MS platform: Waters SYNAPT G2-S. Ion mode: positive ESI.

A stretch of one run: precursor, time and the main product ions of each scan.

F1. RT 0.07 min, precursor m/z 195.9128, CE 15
strong (>30%): 81.9578 112.9541 120.1295 120.9550 121.0317 135.0563 138.9522 138.9651 139.0967 152.0807 153.0634 154.1252 161.0557 166.1232 168.0255 188.1161
medium (5-30%): 117.0021

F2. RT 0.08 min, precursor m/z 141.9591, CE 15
strong (>30%): 80.0518 99.9677 110.0660 114.0294 121.9074 124.0775 134.1738

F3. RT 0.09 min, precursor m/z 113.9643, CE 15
strong (>30%): 114.0899

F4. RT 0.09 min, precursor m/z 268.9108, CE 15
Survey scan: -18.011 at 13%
strong (>30%): 127.9245 128.0481 136.9909 138.0007 139.9682 149.9082 151.9155 158.8869 158.9314 163.0058 164.9228 166.9991 167.0284 172.8603 174.0591 182.9247 189.0735 197.0567 198.9351 199.9295 206.9029 210.8790 212.0676 212.8820 214.8297 215.8299 230.2087 236.8960

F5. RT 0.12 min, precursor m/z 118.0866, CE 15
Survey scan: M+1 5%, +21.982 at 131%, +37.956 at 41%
strong (>30%): 91.5856 101.2900 106.3773 106.5588 108.8665 118.0862

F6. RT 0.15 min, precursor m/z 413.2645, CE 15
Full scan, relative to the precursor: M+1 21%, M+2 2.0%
strong (>30%): 179.1256 219.0541 224.8820 230.9291 249.8274 255.1279 273.3299 293.8281 311.8321 314.0049 326.8204 339.8277 357.8517 380.8964 388.1976 413.2620
medium (5-30%): 248.8321 291.0787 311.8108 335.0324 376.1680 385.0208

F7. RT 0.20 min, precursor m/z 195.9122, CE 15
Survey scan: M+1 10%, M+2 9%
strong (>30%): 96.0787 111.8710 137.0704 138.9564 138.9647 140.0720 140.8483 156.9617 168.9731 174.9719 192.2119

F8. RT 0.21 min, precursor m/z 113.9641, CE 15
strong (>30%): 61.4537

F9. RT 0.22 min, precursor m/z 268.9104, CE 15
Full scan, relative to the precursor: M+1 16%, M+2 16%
strong (>30%): 116.0700 120.9524 140.9596 150.9112 154.1008 171.9844 182.9395 194.9074 210.8806 210.9298 211.8863 216.9393 218.9431 247.2522
medium (5-30%): 179.9118 198.9306

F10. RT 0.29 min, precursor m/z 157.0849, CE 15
strong (>30%): 69.3430 128.0624

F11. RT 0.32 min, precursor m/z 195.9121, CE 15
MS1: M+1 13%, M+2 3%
strong (>30%): 139.9743 152.1266 168.0836 172.1683 191.0652 193.9550

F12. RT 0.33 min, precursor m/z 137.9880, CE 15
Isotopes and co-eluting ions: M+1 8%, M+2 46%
strong (>30%): 85.1876 94.1411 96.9598 98.9610 100.4166 113.0947

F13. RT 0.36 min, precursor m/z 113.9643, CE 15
strong (>30%): 50.9275 58.9304 74.2402 83.2229

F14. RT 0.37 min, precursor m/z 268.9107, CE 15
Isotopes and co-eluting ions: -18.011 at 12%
strong (>30%): 96.9602 132.9035 133.9107 174.9036 180.9187 183.8185 205.8769 219.0432 226.1776 226.9310 228.8957 237.0804 244.8793
medium (5-30%): 248.8274

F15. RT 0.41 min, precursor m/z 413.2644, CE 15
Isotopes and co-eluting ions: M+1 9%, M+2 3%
strong (>30%): 113.9681 228.9374 253.8145 309.8290 312.1129 353.8048 355.7721 413.2647
medium (5-30%): 171.0026 193.9475 231.8282 249.8364 310.0551 317.2627 331.8229 332.7915 341.2081

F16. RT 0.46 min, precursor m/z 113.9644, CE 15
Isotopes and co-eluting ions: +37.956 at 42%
strong (>30%): 105.1273

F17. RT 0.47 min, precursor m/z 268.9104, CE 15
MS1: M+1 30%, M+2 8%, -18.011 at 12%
strong (>30%): 129.9244 150.1907 152.0629 180.9143 182.9335 194.9087 196.9133 205.9453 210.8790 212.8752 228.7555 232.1261 252.8658 254.0305
medium (5-30%): 109.9812 125.9967 149.0491 164.9257 190.9382 194.9034 217.0327 247.9168

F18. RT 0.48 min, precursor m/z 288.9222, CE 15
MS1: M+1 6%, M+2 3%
strong (>30%): 115.0099 136.9424 151.1229 156.8863 189.8678 192.8699 195.1975 200.8981 206.8708 210.8851 222.2577 248.9694 254.8265 261.1575 261.2779

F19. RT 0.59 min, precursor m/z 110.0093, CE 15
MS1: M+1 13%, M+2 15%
strong (>30%): 69.9831 94.5893 96.0604
medium (5-30%): 71.1722 75.6811 101.5717

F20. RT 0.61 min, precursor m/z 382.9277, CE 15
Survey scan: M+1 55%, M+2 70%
strong (>30%): 178.9526 180.9515 222.9423 223.9430 224.9406 336.9224 337.9225 338.9207
medium (5-30%): 132.9488 134.9638 135.9637 136.9620 138.9586 148.9422 150.9588 151.9586 166.9537 179.9546 181.9529 184.9591 194.9473 195.9484 198.9409 225.9436 240.9532 241.9537 242.9509 262.9232 340.8757 340.9178
weak (<5%): 156.9688 212.9623 226.9388 239.8908 251.8909 354.9368

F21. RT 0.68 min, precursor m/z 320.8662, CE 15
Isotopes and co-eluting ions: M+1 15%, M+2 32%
strong (>30%): 180.8937 180.9023 196.8692 198.8716
medium (5-30%): 58.9407 78.9565 91.9352 112.8952 119.0491 132.8849 163.1068 164.8320 164.9323 172.8802 181.1816 185.9603 187.9542 197.0937 197.8459 198.8649 201.9306 201.9370 202.8807 220.8566 236.1120 250.9368 257.0094 281.1786

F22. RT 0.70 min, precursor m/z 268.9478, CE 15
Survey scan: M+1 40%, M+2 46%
strong (>30%): 83.0595 112.8979 128.0740 132.0455 138.1059 145.9475 145.9766 147.9943 150.9858 156.0439 160.0854 166.0019 166.0075 167.0052 168.0024 196.1435 196.8775 201.9451 224.0404
medium (5-30%): 196.8733 212.8455

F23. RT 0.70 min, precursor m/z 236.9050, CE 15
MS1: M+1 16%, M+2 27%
strong (>30%): 100.0379 101.0197 109.0754 143.0421 161.0767 192.0664
medium (5-30%): 83.0097 112.8960 117.0293 119.9866 144.0418 175.9877 194.1176 196.1075

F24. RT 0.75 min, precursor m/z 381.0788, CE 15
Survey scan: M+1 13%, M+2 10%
strong (>30%): 381.0794
medium (5-30%): 122.0720 182.2166 193.0594 234.9624 365.3101
weak (<5%): 94.9307 137.0750 161.1105 165.0991 176.9344 177.1003 182.0625 184.0555 185.9594 201.9307 207.1032 207.9902 208.0259 210.0737 218.9856 219.0364 219.1175 235.9712 240.9693 248.8985 249.8968 250.9796 252.1821 264.7104 269.1110 274.0309 305.0406 307.7122 331.8366 375.6817

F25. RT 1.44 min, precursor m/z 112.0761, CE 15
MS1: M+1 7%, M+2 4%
strong (>30%): 53.3099 96.0818 99.0505

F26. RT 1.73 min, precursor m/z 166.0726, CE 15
strong (>30%): 67.0551 123.0450 124.0518 124.0754 140.0699 149.0371 151.0921 152.0478 166.0711
medium (5-30%): 68.9526 78.0471 80.0146 80.0497 96.0464 98.0058 108.0439 108.0745 108.0830 109.0481 110.0249 110.0350 111.0914 111.0952 115.0566 120.0105 121.0497 122.0606 122.0958 126.0477 126.0560 149.0475 149.0691 149.1089 150.1278 152.0591 152.0728

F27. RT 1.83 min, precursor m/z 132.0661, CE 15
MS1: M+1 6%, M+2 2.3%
strong (>30%): 65.0379 81.0934 103.0573 106.0653 118.0521 118.0650 119.0374
medium (5-30%): 77.0380 95.0489 105.0526 108.0674 116.0517 117.0550 121.9954 130.0280

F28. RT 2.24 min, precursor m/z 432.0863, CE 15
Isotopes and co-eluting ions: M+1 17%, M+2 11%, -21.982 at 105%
strong (>30%): 271.0605
medium (5-30%): 91.0557 103.0564 107.0466 112.0850 118.9967 136.0766 144.0910 149.0950 162.0175 162.0933 186.1136 186.1262 196.1175 213.1009 214.0924 226.1432 228.1218 240.1020 241.0982 243.0811 250.0915 255.0674 256.0958 259.1115 261.0331 270.0238 272.0640 279.1774 298.1458 335.1612 377.1744 377.1846 378.1858 405.7612 432.0837

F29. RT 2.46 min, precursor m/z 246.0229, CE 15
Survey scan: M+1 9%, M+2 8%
strong (>30%): 81.0707 91.0530 103.0562 107.0859 111.0469 115.0549 117.0588 119.0607 128.0011 128.0604 129.0722 130.0665 131.0865 132.0807 138.0544 143.0728 143.0875 144.0808 146.0628 146.0971 149.0957 151.0548 159.0838 167.0770 172.0766 174.0545 176.0650 186.0901 187.0725 191.1044 201.1395 203.1438 230.0434 230.0493 232.1152 246.0265

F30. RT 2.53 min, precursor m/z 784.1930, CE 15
strong (>30%): 366.1549 780.5905 780.7915 780.9949 781.1925 784.1907
medium (5-30%): 155.0518 190.1224 245.0813 367.1602 403.9566 459.2528 459.7607 675.2675 705.3347 715.7689 743.9697 749.0616 754.1860 771.1643 771.2451 775.1691 776.7879 777.1847 780.3885 781.3986 781.5989 782.5504
weak (<5%): 84.0832 129.0678 188.0729 607.9623 676.5472 729.1706 773.3722 781.9830
